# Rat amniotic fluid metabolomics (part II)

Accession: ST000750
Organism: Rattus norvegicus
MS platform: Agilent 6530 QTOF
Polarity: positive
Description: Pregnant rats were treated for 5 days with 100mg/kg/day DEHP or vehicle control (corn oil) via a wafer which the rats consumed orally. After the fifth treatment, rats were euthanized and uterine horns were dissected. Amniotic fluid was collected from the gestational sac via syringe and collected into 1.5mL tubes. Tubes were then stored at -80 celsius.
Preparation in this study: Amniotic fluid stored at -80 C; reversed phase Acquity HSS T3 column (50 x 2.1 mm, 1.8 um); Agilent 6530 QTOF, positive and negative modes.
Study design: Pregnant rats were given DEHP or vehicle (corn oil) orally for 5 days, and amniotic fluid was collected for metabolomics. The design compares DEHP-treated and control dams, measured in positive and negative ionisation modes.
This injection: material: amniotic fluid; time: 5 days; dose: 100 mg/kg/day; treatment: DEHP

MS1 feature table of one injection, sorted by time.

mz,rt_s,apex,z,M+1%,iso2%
178.949,1704,2.2e3,-,-,-
323.227,1705,2.5e3,-,-,-
128.981,1705,2.3e3,-,-,-
395.223,1706,1.9e3,-,-,-
925.725,1706,5.8e3,-,-,-
295.198,1707,2.9e3,-,-,-
337.236,1707,1.8e3,-,-,-
369.352,1707,5.7e3,1,37,-
309.207,1709,2.9e3,-,-,-
561.398,1710,4.1e3,-,-,-
605.425,1710,3.7e3,-,-,-
649.450,1710,3.5e3,-,-,-
517.372,1710,3.4e3,-,-,-
595.381,1710,3.0e3,-,-,-
639.406,1710,2.5e3,1,46,-
473.344,1710,2.5e3,-,-,-
683.433,1710,2.4e3,-,-,-
781.532,1710,2.4e3,-,-,-
507.328,1710,2.0e3,-,-,-
127.980,1711,6.0e3,-,-,-
875.709,1711,2.8e3,-,-,-
117.956,1712,2.9e3,-,-,-
551.355,1713,2.3e3,-,-,-
136.063,1713,2.1e3,-,-,-
429.322,1713,1.8e3,-,-,-
295.194,1714,3.1e3,-,-,-
191.022,1714,2.1e3,-,-,-
270.937,1714,1.9e3,-,-,-
721.582,1714,7.6e3,1,32,16
147.956,1715,3.2e3,-,-,-
168.016,1715,1.8e3,-,-,-
876.714,1715,2.0e3,-,-,-
694.561,1718,4.6e3,-,-,-
128.980,1718,2.1e3,-,-,-
309.211,1718,2.4e3,-,-,-
337.235,1718,1.8e3,-,-,-
147.952,1719,3.1e3,-,-,-
214.985,1719,2.0e3,-,-,-
167.065,1720,6.2e3,-,-,-
239.149,1720,1.8e3,-,-,-
205.988,1720,2.1e3,-,-,-
290.932,1721,1.8e3,-,-,-
182.975,1722,3.0e3,-,-,-
142.030,1722,1.8e3,-,-,-
517.372,1723,2.8e3,-,-,-
473.345,1723,2.5e3,1,36,-
169.084,1723,2.0e3,-,-,-
151.036,1723,1.8e3,-,-,-
880.744,1724,4.7e3,-,-,-
295.195,1724,3.2e3,-,-,-
903.746,1724,3.1e3,-,-,-
600.469,1724,2.1e3,1,31,-
127.981,1725,6.0e3,-,-,-
512.414,1725,2.3e3,-,-,-
272.945,1725,3.1e3,-,-,-
370.355,1726,1.8e3,-,-,-
272.948,1726,3.6e3,-,-,-
561.396,1726,3.0e3,-,-,-
605.423,1726,2.3e3,1,40,-
128.982,1726,2.2e3,-,-,-
551.356,1726,1.8e3,-,-,-
693.557,1728,8.5e3,-,-,-
323.226,1728,2.2e3,-,-,-
748.609,1728,1.9e3,-,-,-
178.950,1729,2.2e3,-,-,-
182.970,1730,3.6e3,-,-,-
735.556,1730,2.8e3,-,-,-
142.031,1731,2.0e3,-,-,-
337.233,1731,1.8e3,-,-,-
168.017,1731,1.9e3,-,-,-
817.613,1732,3.6e3,1,54,25
158.997,1732,2.5e3,-,-,-
155.128,1733,2.7e3,-,-,-
128.980,1733,2.3e3,-,-,-
147.957,1734,2.8e3,-,-,-
309.210,1735,2.8e3,-,-,-
561.402,1735,2.1e3,-,-,-
924.719,1735,2.0e3,-,-,-
214.986,1735,1.9e3,-,-,-
188.976,1736,4.2e3,-,-,-
305.001,1736,2.3e3,-,-,-
158.995,1738,3.0e3,-,-,-
873.695,1738,2.1e3,1,66,-
393.301,1738,1.8e3,-,-,-
923.710,1739,3.1e3,-,-,-
270.933,1739,2.1e3,-,-,-
873.694,1740,2.1e3,-,-,-
748.613,1740,1.9e3,-,-,-
178.948,1741,2.1e3,-,-,-
305.007,1741,2.2e3,-,-,-
337.233,1742,1.9e3,-,-,-
128.980,1743,2.1e3,-,-,-
854.728,1743,3.9e3,1,47,15
735.559,1743,2.1e3,-,-,-
305.017,1746,2.2e3,-,-,-
178.950,1746,1.9e3,-,-,-
146.959,1746,1.8e3,-,-,-
127.956,1746,7.5e3,-,-,-
182.973,1747,3.1e3,-,-,-
144.065,1747,2.5e3,-,-,-
561.398,1747,2.8e3,1,40,-
649.452,1747,2.3e3,-,-,-
323.226,1748,2.2e3,1,29,-
169.078,1748,2.2e3,-,-,-
170.991,1748,1.9e3,-,-,-
649.452,1750,3.2e3,-,-,-
128.983,1750,2.3e3,-,-,-
517.374,1750,2.2e3,-,-,-
683.435,1750,1.8e3,-,-,-
309.209,1751,2.8e3,-,-,-
205.988,1751,1.8e3,-,-,-
170.990,1753,1.8e3,-,-,-
127.981,1753,6.3e3,-,-,-
295.196,1753,2.8e3,-,-,-
605.422,1754,2.0e3,-,-,-
649.447,1754,1.9e3,-,-,-
117.956,1755,3.2e3,-,-,-
336.223,1755,2.8e3,-,-,-
144.065,1755,2.3e3,-,-,-
650.642,1756,2.4e3,1,46,-
344.800,1756,2.4e3,2,56,-
133.970,1756,2.2e3,-,-,-
214.985,1757,2.2e3,-,-,-
178.950,1758,2.1e3,-,-,-
295.193,1758,3.0e3,-,-,-
309.210,1759,2.8e3,-,-,-
239.153,1760,1.9e3,-,-,-
182.971,1762,3.0e3,-,-,-
295.196,1762,2.8e3,-,-,-
128.981,1762,2.5e3,-,-,-
698.605,1762,2.1e3,-,-,-
147.955,1763,2.9e3,-,-,-
290.930,1765,1.8e3,-,-,-
127.981,1765,5.6e3,-,-,-
393.297,1767,2.4e3,-,-,-
133.971,1767,2.2e3,-,-,-
337.237,1767,1.9e3,-,-,-
144.065,1768,2.4e3,-,-,-
239.152,1769,2.0e3,-,-,-
698.615,1769,2.5e3,-,-,-
270.934,1769,1.9e3,-,-,-
127.956,1770,7.8e3,-,-,-
305.002,1772,2.5e3,-,-,-
272.947,1772,3.0e3,-,-,-
239.150,1773,1.8e3,-,-,-
128.983,1775,2.0e3,-,-,-
323.229,1776,2.6e3,-,-,-
133.971,1776,2.1e3,-,-,-
270.933,1776,1.8e3,-,-,-
167.068,1777,4.9e3,-,-,-
144.066,1777,2.3e3,-,-,-
191.021,1780,1.8e3,-,-,-
169.084,1780,2.0e3,-,-,-
309.210,1781,2.8e3,-,-,-
305.018,1782,2.5e3,-,-,-
698.597,1783,2.1e3,-,-,-
369.354,1784,3.5e3,-,-,-
182.974,1784,3.1e3,-,-,-
267.162,1785,1.8e3,-,-,-
155.128,1787,2.2e3,-,-,-
188.976,1790,4.0e3,-,-,-
182.971,1790,2.9e3,-,-,-
169.080,1790,2.2e3,-,-,-
127.956,1791,7.4e3,-,-,-
167.065,1791,5.6e3,-,-,-
305.019,1792,2.5e3,-,-,-
128.982,1792,2.4e3,-,-,-
182.975,1794,2.9e3,-,-,-
